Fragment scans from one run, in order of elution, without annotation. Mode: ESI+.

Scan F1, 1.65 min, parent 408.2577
390.2654 100
363.0618 43
99.0527 35
391.2714 30
345.1477 26
97.1254 23
123.0956 22
278.2512 20
95.0730 18
364.9635 14
167.0482 13
329.2928 13
373.1993 12
157.1899 12
169.0656 11
249.1204 11
327.2235 11
111.1281 10
350.2521 10
276.9294 10
319.9940 9
189.1429 9
372.3761 8
351.0157 8
109.1402 7
348.2272 7
336.2658 6
185.0069 6
187.1718 6
201.8027 6
287.3009 6
121.1115 6
310.8740 5
180.9730 5
159.1789 5
319.1744 5

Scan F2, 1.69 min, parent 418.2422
401.4802 100
275.2404 43
402.4218 38
374.2979 34
331.0405 23
363.3532 20
375.8815 17
356.4010 15
289.1040 14
279.1444 13
338.2778 13
368.4208 12
227.0153 12
361.0778 12
373.2188 12
354.4365 12
375.0529 11
322.0654 11
396.4038 10
297.3073 10
335.1961 10
359.2016 9
138.1434 9
194.9977 9
360.0252 9
212.1522 8
403.4980 7
102.0416 7
237.2017 7
271.1879 7
321.2452 6
332.9862 6
276.1353 6
382.1816 6
168.1497 6
244.9577 6

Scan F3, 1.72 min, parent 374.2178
358.2585 100
357.2245 80
331.1342 40
330.2148 35
249.2166 24
270.2266 23
298.3107 19
340.2953 17
301.2195 17
328.9333 15
315.1026 14
97.0391 13
302.2469 13
312.1006 12
349.0038 11
262.9996 11
293.2792 10
153.1568 10
194.2244 10
281.3181 9
206.1223 9
331.9877 9
181.0602 8
317.3849 8
208.9132 7
183.1596 7
99.1298 7
181.9913 6
93.0639 6
154.9792 6
207.1068 6
166.0870 6
345.4033 6
285.2821 6
173.1451 6
323.9062 6

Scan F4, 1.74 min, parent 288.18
106.1147 100
271.1490 67
270.3143 22
253.2453 13
188.1720 6
109.1360 6
137.1750 6
97.0689 5
237.2285 5
162.1405 4
161.2018 4
152.9887 4
229.0581 4
157.0302 4
179.1280 4
177.0408 4
243.1933 3
149.0960 3
256.1833 3
93.1018 3
211.2222 3
233.2652 3
208.1094 3
112.1199 2
246.2917 2
105.0609 2
231.1309 2
242.3003 1
244.1215 1
60.9149 1
182.0094 1
192.0893 1
193.1573 1
214.2664 1
248.1012 1
152.1296 1

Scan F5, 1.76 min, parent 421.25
376.3835 100
403.1399 46
404.1469 22
377.1655 13
362.1709 10
347.7619 9
175.1905 7
318.2619 7
181.1589 7
235.2148 7
361.0782 6
300.7763 6
178.9677 6
171.2150 6
307.3396 6
344.7048 5
363.0105 5
358.3006 5
194.0725 5
319.3205 5
123.0430 4
360.4224 4
233.2080 4
386.3808 4
137.1205 3
213.0949 3
170.0402 3
217.1965 3
153.1039 3
234.1504 3
100.0927 3
245.1863 3
114.0810 3
269.2332 3
388.1245 3
248.2045 3

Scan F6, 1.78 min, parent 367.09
308.9846 100
349.1925 51
340.0796 48
279.2892 9
331.3042 9
307.0777 6
123.0767 6
339.1626 5
153.1090 5
192.9534 5
236.8739 4
269.1774 4
321.2863 4
308.0793 3
251.0810 3
185.0743 3
241.1199 3
227.1712 3
151.0427 3
283.2339 3
133.0993 3
304.8129 3
213.1484 3
310.0133 3
344.9743 2
323.7955 2
319.2001 2
303.2290 2
159.1952 2
129.0847 2
291.1957 2
205.0021 2
169.2118 2
292.0545 2
322.8197 2
253.2812 2

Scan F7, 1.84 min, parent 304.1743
287.1692 100
259.1519 26
241.1208 20
99.1297 15
269.2710 15
113.1522 11
244.0749 7
212.9648 7
229.2066 6
218.9973 5
174.2104 5
247.1591 5
223.1518 5
147.0471 4
137.1375 4
261.2721 4
207.1960 3
179.0868 3
167.1738 3
260.2473 3
104.9260 3
151.1481 2
262.2786 2
159.1436 2
95.1084 2
237.0050 2
221.9405 2
233.0831 2
133.1624 2
202.8772 2
177.0846 2
168.9691 2
245.1671 2
183.1232 2
250.1004 2
288.1469 2

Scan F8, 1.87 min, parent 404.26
387.2247 100
341.2559 90
359.0808 62
301.2132 23
386.2543 23
369.1631 17
169.0294 15
139.1795 14
122.9910 14
344.3012 12
274.2327 12
262.0432 12
322.9968 11
199.1907 11
97.1207 11
109.1247 10
211.0637 10
325.2985 9
317.1141 9
257.2982 9
241.1941 9
360.0529 9
239.1962 8
153.0712 7
137.1436 7
157.1323 7
165.2010 6
167.0276 6
242.9739 5
329.0272 5
340.3634 5
299.2658 5
342.1003 5
351.3145 5
169.8963 5
111.1225 5

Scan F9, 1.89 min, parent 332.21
315.2106 100
287.0683 68
269.1602 37
297.1620 19
313.9635 16
169.0849 14
255.0982 11
185.0676 9
157.1730 8
290.2625 7
181.1817 7
125.0657 6
99.1287 6
316.2267 6
127.0559 5
258.2617 5
183.1472 5
251.1384 4
227.0735 4
111.1046 4
199.1350 4
207.2035 3
275.1923 3
241.2829 3
274.2476 3
300.1202 3
193.0065 3
167.1827 3
123.0948 3
197.1017 3
88.1172 3
296.3412 2
276.2735 2
269.8873 2
246.1446 2
188.1693 2

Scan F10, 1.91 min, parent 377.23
317.2403 100
332.2914 82
227.2142 67
314.0847 65
331.1296 60
341.3278 59
342.2194 52
113.0410 48
322.3156 41
198.9724 41
247.1925 40
246.2078 39
321.2344 38
112.1435 38
300.2933 36
336.1158 35
157.0276 31
333.1425 30
320.1581 28
369.2414 28
197.1052 28
354.1223 27
305.0015 27
155.0108 26
249.0930 26
319.1555 24
182.1902 23
358.2638 21
318.3672 21
115.1458 19
214.0130 18
283.2205 18
183.9969 18
188.1838 18
232.2614 17
329.7354 17

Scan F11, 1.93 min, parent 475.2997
459.2695 100
431.1597 36
413.2631 35
441.0945 31
346.2309 27
395.3314 25
458.1897 23
432.7896 12
341.2546 12
169.1053 12
417.0999 10
420.2761 9
399.3608 8
109.1357 8
388.3339 7
401.2356 6
402.2221 6
157.1074 6
159.0270 6
139.0002 6
418.0948 6
107.0983 6
232.2816 6
283.1447 6
205.1672 6
142.9605 5
153.1569 5
227.1122 5
371.2266 5
235.2010 5
429.2764 5
145.1356 5
301.1377 5
313.2209 5
237.2915 5
345.1490 5

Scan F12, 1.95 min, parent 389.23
371.1202 100
344.2120 50
372.2522 41
329.1331 34
326.3133 32
297.3502 19
331.0750 18
226.2805 18
343.2432 17
149.1831 14
305.1407 13
257.0851 13
344.9326 12
233.1415 12
241.1775 11
295.1420 11
280.1651 10
352.9442 10
255.1799 9
312.1833 9
246.0826 8
283.1980 8
357.3631 7
194.8303 7
271.0336 7
279.1218 7
213.1993 7
372.8877 7
245.0893 6
113.0546 6
138.1440 5
181.1134 5
123.9703 5
133.1021 5
169.0771 4
203.0514 4

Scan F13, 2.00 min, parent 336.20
318.1762 100
289.1186 31
294.2411 27
178.8921 25
205.0201 24
291.2085 23
207.0755 20
97.1143 20
219.2725 19
273.1526 19
231.2618 18
245.2664 18
137.1546 18
115.1436 17
266.2817 17
164.1648 16
99.0174 15
218.0084 14
206.1279 14
113.0888 13
249.1929 13
251.9143 12
162.1510 12
221.8459 12
300.2521 12
290.0190 11
204.2284 11
254.7490 11
242.1836 10
137.9622 8
286.1390 8
224.0898 8
292.9549 7
276.0492 6
253.1326 6
171.0909 6

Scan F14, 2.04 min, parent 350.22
332.2369 100
287.0268 29
306.6849 16
276.2593 14
320.3732 12
155.2009 10
187.1795 9
314.7742 9
209.1282 8
311.9456 7
305.3169 7
277.1120 7
333.2191 7
157.1457 6
99.0774 6
127.1585 6
221.1269 6
290.2875 6
111.0579 5
210.1620 5
202.0284 5
109.1103 5
181.1134 5
113.1052 4
197.2333 4
302.0233 4
214.2368 3
123.1041 3
251.1106 3
183.0170 3
289.2491 3
308.8534 2
178.1938 2
93.1156 2
233.1866 2

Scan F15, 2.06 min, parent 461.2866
445.1732 100
399.2561 45
417.1774 43
444.4757 22
332.3773 21
381.2719 19
427.0720 15
387.1367 10
215.1363 8
123.0302 7
302.0817 7
111.0791 7
402.2388 7
109.0989 7
113.1290 7
213.1322 6
185.0282 6
267.1277 6
183.1397 6
255.1242 6
389.2065 6
137.1483 5
299.3611 5
230.0304 5
419.0291 5
289.2313 5
97.1013 5
418.1832 5
155.1823 4
126.9491 4
141.1505 4
169.2025 4
214.1631 4
337.1458 4
309.2828 4
257.1411 4

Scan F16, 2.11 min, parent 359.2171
341.0877 100
342.3799 55
285.0230 43
157.0991 39
255.1132 34
233.1657 27
313.1411 26
267.2409 26
191.1138 22
315.0924 22
296.1495 21
271.2010 18
289.1779 17
241.3010 13
301.0812 13
314.0820 12
315.8672 12
342.9850 11
299.1410 10
331.0119 9
163.1416 9
324.2681 9
197.1739 9
258.2552 8
211.1062 8
139.1726 8
277.2557 7
99.1279 7
142.8882 7
126.9939 6
179.0776 6
207.2660 5
145.0691 5
224.8066 4
295.1950 4
113.0861 4

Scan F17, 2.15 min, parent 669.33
652.3598 100
295.3641 74
651.3657 39
340.0398 30
277.2832 14
571.2341 12
393.3792 10
484.5333 9
625.2456 8
283.0268 7
174.0408 7
370.4539 7
608.5674 6
579.9592 5
369.2481 5
491.1016 5
315.1774 4
527.2344 4
613.6204 4
634.2346 4
521.6226 4
641.0937 4
481.1078 4
353.3931 4
626.0679 4
361.1683 3
349.0943 3
585.7507 3
445.2994 3
633.4860 3
138.0023 3
627.7224 3
639.5105 3
351.3223 3
341.2296 2
497.7982 2

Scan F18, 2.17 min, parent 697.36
323.3627 100
680.2988 79
340.0565 39
679.3658 17
305.3531 16
512.4852 15
565.1904 7
598.9958 6
498.9530 6
615.4747 5
324.1042 5
429.1317 5
678.2507 5
167.1627 4
297.3031 4
467.2092 4
267.3015 4
247.1576 4
523.8677 4
653.9008 4
241.1553 3
493.3239 3
579.0596 3
652.8660 3
551.4964 3
550.2628 3
553.1577 3
193.2404 3
638.6617 2
181.2290 2
528.3275 2
635.9295 2
318.2845 2
281.2535 2
350.9900 2
639.5305 2

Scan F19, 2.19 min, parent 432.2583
416.2118 100
415.1939 86
275.2097 63
398.1906 54
313.2325 38
127.1547 35
388.2743 32
370.3049 31
289.1172 31
389.2135 28
321.0698 27
373.1523 26
397.0724 25
374.9774 25
345.2235 22
282.1332 22
330.2104 19
405.0153 18
322.8795 16
141.1783 16
185.2206 13
352.1496 13
267.2020 13
371.0928 12
304.1931 12
227.9781 11
377.3287 10
285.2060 10
408.1840 10
209.0579 10
213.1617 10
311.3070 9
380.1806 8
270.0691 8
418.3772 8
113.1025 8

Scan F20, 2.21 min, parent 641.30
624.3582 100
623.6634 39
340.1601 12
595.5208 10
341.2859 9
556.7569 9
302.2759 9
249.2176 9
579.7845 8
583.6105 8
537.2797 8
355.2182 7
487.1018 7
554.3539 7
508.3854 6
578.4690 6
450.1165 6
621.4109 6
299.1804 6
266.1074 6
567.4505 6
543.2714 6
565.4572 5
580.9233 5
453.2958 5
301.1468 4
239.1991 3
264.1541 3
234.9841 3
366.1944 3
523.2708 3
613.1708 3
353.3858 3
521.4738 3
553.0807 3
371.2643 3

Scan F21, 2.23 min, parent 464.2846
447.1412 100
446.0512 81
419.2962 71
334.3054 57
401.1656 50
429.3617 40
123.0748 37
97.1031 25
383.3373 25
171.1004 25
379.0447 23
420.8756 19
169.1754 18
141.1087 17
404.2364 17
436.9274 17
99.0684 17
111.0321 16
203.0946 16
113.0352 16
260.2615 15
159.0683 15
125.1204 14
337.2024 14
320.3493 13
211.2492 13
267.3368 13
346.6995 13
283.0990 12
371.2829 12
432.2973 12
333.2855 11
165.1496 11
290.1089 11
279.1929 11
243.2691 10

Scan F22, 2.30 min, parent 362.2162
345.2835 100
344.3501 44
317.2502 38
299.2220 27
232.0914 25
99.1156 18
326.8997 15
115.0872 14
141.1172 9
315.3685 9
101.1310 9
123.0579 9
225.0536 8
281.2948 7
127.0449 7
131.1368 7
181.1790 7
97.1300 6
214.9568 6
113.0603 6
273.0622 5
291.0718 5
145.0734 5
189.2179 5
259.1874 5
306.3484 4
287.1011 4
209.1734 4
245.1147 3
338.7831 3
193.0255 3
318.9346 3
163.0674 3
234.2791 3
179.1706 3
241.2935 3

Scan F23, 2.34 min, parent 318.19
301.1603 100
157.1812 29
113.1459 24
273.1589 24
99.0681 16
283.2510 15
214.9891 12
141.1215 9
123.1525 9
276.2173 8
111.1272 7
125.0652 6
255.2146 6
243.1155 6
241.2371 5
171.1535 5
169.1317 5
258.1521 5
153.1151 5
259.0278 4
101.0868 4
167.0818 3
93.1066 3
208.9247 3
251.2685 3
237.1764 3
203.1610 3
121.1010 3
151.0753 3
187.0092 2
260.8846 2
207.0649 2
199.1577 2
188.1642 2
238.0275 2
161.0193 2

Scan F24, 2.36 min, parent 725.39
708.4958 100
707.4597 81
340.1275 38
461.4199 16
421.1467 15
706.4534 15
540.5384 14
525.5222 12
699.8594 12
689.1346 12
682.0419 12
663.2165 11
595.4901 11
704.2554 11
565.3408 10
636.2282 10
569.6122 10
608.8529 9
225.0863 9
189.0730 8
537.6441 8
624.4134 8
481.4719 8
295.2639 7
370.3116 7
365.1544 7
628.9167 7
462.2737 7
263.3005 6
638.4763 6
291.1030 6
379.3897 5
418.0382 5
511.4838 5
673.8245 5
716.0010 5

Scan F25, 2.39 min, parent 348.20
331.2494 100
330.2144 93
303.2939 63
285.3304 40
313.0475 25
299.2968 19
113.1360 18
237.1765 17
111.1329 16
218.0592 13
308.0302 13
157.0200 11
332.1923 10
191.0388 9
253.1423 9
260.1107 8
201.1362 8
219.2203 8
81.1058 8
333.3416 7
274.3287 7
300.0932 7
255.1228 7
229.2732 7
127.0833 6
171.1413 6
241.2536 6
271.0816 6
185.0294 6
163.0182 6
97.0938 5
136.0586 5
215.1790 5
193.0126 5
209.0888 4
151.0298 4

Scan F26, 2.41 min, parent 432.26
415.2120 100
387.1424 41
369.2396 39
414.2977 14
123.1306 13
397.2340 13
351.1485 13
327.3783 9
329.2129 8
320.9757 8
302.2981 7
241.1937 6
99.0618 6
279.0910 6
374.0779 6
101.0464 6
388.2045 6
157.0860 6
167.0991 5
357.1612 5
179.1606 5
371.2441 5
153.1447 4
323.0523 4
213.0569 4
370.2733 4
309.9260 4
125.1241 4
121.1535 4
171.2083 4
211.1635 4
344.3410 4
154.9218 4
164.9685 3
342.1909 3
375.0472 3

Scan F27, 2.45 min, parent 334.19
316.2612 100
317.3156 99
306.2041 47
113.1197 44
169.1356 37
115.1534 37
101.0866 32
289.2851 30
276.0757 28
299.1564 25
274.7626 21
218.1442 19
232.2485 14
256.7195 13
292.2203 12
230.0027 12
262.9922 12
131.0500 12
260.1635 11
139.0788 10
124.9587 10
149.1357 9
155.1114 8
258.2381 8
266.9899 8
129.1139 7
179.0720 6
266.2997 6
123.0608 6
290.0439 6
215.1378 6
127.0106 5
271.0042 4

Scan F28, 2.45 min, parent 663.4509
495.2638 100
551.3269 77
607.3893 25
439.2016 15
663.4445 4

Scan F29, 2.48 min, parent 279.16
149.0231 100
279.1572 37
111.0428 14
166.9429 12
171.0477 12

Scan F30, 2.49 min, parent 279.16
205.0603 100
261.1202 26
149.1218 16
243.2696 7
234.8714 4
219.1642 4
262.0974 3
95.1262 3
221.1946 3
191.1621 3
233.2239 2
165.1616 2
251.2472 2
125.0950 2
163.0802 2
135.1290 2
123.0673 2
244.2301 2
137.1360 2
223.2654 1
237.0403 1

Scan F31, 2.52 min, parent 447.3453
289.1425 100
141.1800 73
307.2346 34
99.1358 23
431.2449 13
429.3577 13
430.3552 10
149.0329 7
389.1533 5
402.3604 5
366.3232 4
287.8701 4
327.0861 4
307.8734 3
385.3130 3
383.4194 3
386.3884 3
368.1654 3
283.2941 2
110.1316 2
349.2649 2
374.2508 2
317.2212 2
401.0482 2
384.3043 2
358.1371 2
359.9014 2
123.1668 2
348.1912 1
229.0897 1
361.1517 1
124.0880 1
121.0125 1
129.0437 1
432.1438 1
359.1192 1

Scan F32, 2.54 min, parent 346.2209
329.2374 100
301.2540 49
346.2178 25
283.2668 15
113.0685 12
311.2607 12
328.2055 11
267.0872 10
198.9846 10
169.0674 9
258.2772 8
300.3429 8
183.0603 7
211.8481 7
165.1393 7
140.9690 7
259.3185 6
271.1253 6
330.1549 6
157.1739 6
255.1811 5
269.2145 5
225.1730 4
265.2321 4
272.1945 4
314.8322 4
295.1780 4
99.1053 4
204.9287 3
219.1869 3
147.1908 3
101.0889 3
115.0939 3
274.1405 2
129.0305 2
167.9370 2

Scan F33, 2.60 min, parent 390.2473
149.0351 100
279.1617 94
113.1532 37
167.1547 30
260.9914 28
374.3653 19
373.2468 17
345.2318 6
346.1866 5
277.2592 5
251.2245 4
348.2310 4
333.1388 3
278.2252 3
306.3413 2
308.2483 2
303.3258 2
375.2859 2
307.3686 2
99.0849 2
271.1916 2
123.1016 2
169.1685 2
171.1727 2
292.9442 1
340.3647 1
362.3706 1
213.0529 1
163.1987 1
142.1525 1
273.2336 1
225.2537 1
347.3810 1
96.0876 1
216.2507 1

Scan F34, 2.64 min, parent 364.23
346.1817 100
347.1923 52
115.1165 46
329.1451 32
251.1750 31
157.1257 30
301.0902 26
319.3032 24
201.1718 18
271.7661 17
141.0368 16
111.1526 15
247.0495 14
305.3016 14
138.9650 12
286.0275 12
234.2061 11
113.1310 11
169.1298 11
97.0933 11
321.2360 10
297.2948 9
180.9640 9
199.1426 8
209.1860 7
239.2056 7
127.0011 7
307.2749 7
99.0113 7
147.1406 6
257.1805 6
248.1501 6
177.0323 6
125.1010 6
207.2636 5
231.2753 5

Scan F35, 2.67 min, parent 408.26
390.0967 100
391.2481 62
111.0718 48
99.1120 37
115.1101 33
363.1936 33
345.1620 32
400.3425 29
97.1182 23
372.3172 22
329.0559 22
113.1234 20
373.3390 18
299.2592 16
278.3082 14
311.0456 13
326.2578 13
165.1409 12
269.2900 12
141.0074 12
171.2064 12
364.1555 12
362.1638 12
347.2868 10
133.0410 10
295.2674 10
203.2351 10
349.1623 10
267.2702 9
157.1909 9
307.0876 9
350.2366 8
143.0318 8
257.1358 8
178.0805 8
199.1400 8

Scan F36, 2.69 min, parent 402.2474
386.1533 100
385.2513 40
202.0397 22
203.1390 18
358.2098 13
340.2430 9
359.1230 9
285.1874 8
357.1444 8
347.2834 7
360.2649 6
304.3340 5
328.9390 4
371.2166 4
283.8046 4
343.1013 4
344.0894 4
305.3094 4
275.1187 3
376.1307 3
325.2258 3
368.1877 3
328.0229 3
277.1992 3
317.2337 3
300.1295 3
253.1472 2
395.3023 2
172.1832 2
267.1493 2
331.1068 2
315.2718 2
366.9571 2
272.0530 2
229.2866 2
273.0933 2

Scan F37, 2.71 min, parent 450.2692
432.1771 100
433.1780 82
441.5212 70
349.1322 46
442.3276 27
387.1499 20
415.2636 20
405.2660 20
444.4026 17
348.3108 16
404.4850 15
438.9916 13
320.2399 12
406.2542 12
99.0695 11
331.2185 9
418.2611 8
123.1006 8
341.3998 8
250.2431 8
434.2398 8
310.1253 7
275.0880 7
394.1159 7
319.2292 7
296.1393 6
369.1445 6
359.2971 6
389.4056 6
335.3885 6
97.1332 6
390.2758 6
322.0163 6
155.1566 5
276.1316 5
157.1126 5

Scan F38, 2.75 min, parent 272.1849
255.1470 100
226.1765 16
254.2396 15
174.1999 3
198.0942 3
236.1363 2
156.1106 2
98.1136 2
225.2030 2
240.1547 1
170.1043 1
208.1790 1
154.0864 1
197.0910 1

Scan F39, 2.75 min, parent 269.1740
209.1535 100
165.1638 68
269.1747 58
163.1482 37
109.1010 36
251.1643 33
123.1168 28
233.1537 24
153.0911 24
205.1589 22
95.0852 18
139.0754 18
151.1481 17
181.1586 16
191.1431 14
167.0703 12
181.0860 12
207.1380 12
223.1693 10
121.1011 10
167.1066 9
107.0854 9
137.0962 8
135.0805 8
135.1168 8
187.1481 7
179.1431 7
149.0961 6
195.1016 6
125.0596 6
189.1638 6
137.1326 5
149.1326 5
177.0911 5
177.1638 5
173.1324 5

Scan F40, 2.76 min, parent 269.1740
251.1676 100
233.2960 40
251.8871 1
269.1773 1

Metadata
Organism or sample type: Homo sapiens
Acquired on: LTQ Orbitrap Velos
Preparation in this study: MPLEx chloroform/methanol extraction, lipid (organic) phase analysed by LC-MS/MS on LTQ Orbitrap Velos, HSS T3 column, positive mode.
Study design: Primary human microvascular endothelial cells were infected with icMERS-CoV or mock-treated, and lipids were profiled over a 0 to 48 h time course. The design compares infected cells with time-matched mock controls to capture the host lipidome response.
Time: 48 h
Treatment: mock infection
Material: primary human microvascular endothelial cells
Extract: MPLEx chloroform phase (lipids)
Method: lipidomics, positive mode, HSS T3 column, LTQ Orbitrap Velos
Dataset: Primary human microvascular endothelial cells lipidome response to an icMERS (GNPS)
